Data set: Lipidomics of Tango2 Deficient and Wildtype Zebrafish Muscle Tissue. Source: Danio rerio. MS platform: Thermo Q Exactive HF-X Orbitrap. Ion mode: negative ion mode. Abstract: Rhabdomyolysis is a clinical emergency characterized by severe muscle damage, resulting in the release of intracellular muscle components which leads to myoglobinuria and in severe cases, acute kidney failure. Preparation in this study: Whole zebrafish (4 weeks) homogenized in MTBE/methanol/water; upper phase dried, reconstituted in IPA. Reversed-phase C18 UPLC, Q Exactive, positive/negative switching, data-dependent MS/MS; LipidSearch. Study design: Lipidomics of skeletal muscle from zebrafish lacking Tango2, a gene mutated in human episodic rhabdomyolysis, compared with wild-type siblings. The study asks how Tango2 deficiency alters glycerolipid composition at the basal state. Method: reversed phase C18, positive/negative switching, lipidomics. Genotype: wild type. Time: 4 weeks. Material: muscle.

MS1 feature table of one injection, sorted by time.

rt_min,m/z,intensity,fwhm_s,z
12.74,1046.6285,8.0e5,7,1
12.74,549.5628,7.6e5,30,-
12.74,344.9969,2.6e5,19,-
12.77,882.7065,3.0e6,7,1
12.77,770.6107,5.9e5,12,-
12.77,992.7357,5.2e5,8,-
12.77,847.8145,5.0e5,26,-
12.77,895.1357,3.6e5,77,-
12.77,361.0093,2.4e5,19,-
12.79,745.4658,2.4e6,7,1
12.79,364.3593,8.8e5,8,-
12.79,774.6047,4.8e5,5,-
12.79,810.5320,4.7e5,36,-
12.79,765.5258,4.1e5,5,-
12.79,862.5302,4.0e5,35,-
12.81,928.7030,2.9e6,9,1
12.81,862.5865,9.7e5,17,-
12.81,964.7053,6.6e5,8,-
12.81,650.6112,6.0e5,11,-
12.81,918.6773,4.0e5,13,-
12.81,923.7289,3.6e5,8,-
12.81,367.0349,3.0e5,39,-
12.81,356.9978,2.1e5,16,-
12.81,315.0070,1.7e5,26,-
12.83,962.6999,2.3e6,7,-
12.83,868.6815,1.0e6,9,1
12.83,683.6416,8.1e5,12,-
12.83,909.6064,4.2e5,5,-
12.83,738.6635,4.0e5,13,-
12.83,978.7573,3.0e5,9,-
12.83,1666.9646,2.6e5,16,-
12.83,1566.9741,2.4e5,15,-
12.86,940.7036,2.1e6,7,-
12.86,535.5471,1.2e6,17,-
12.86,815.7904,8.5e5,17,1
12.86,951.6135,6.7e5,5,-
12.86,970.6726,4.6e5,7,1
12.86,730.6402,3.5e5,5,-
12.86,728.6359,2.9e5,11,-
12.86,540.0360,2.6e5,7,-
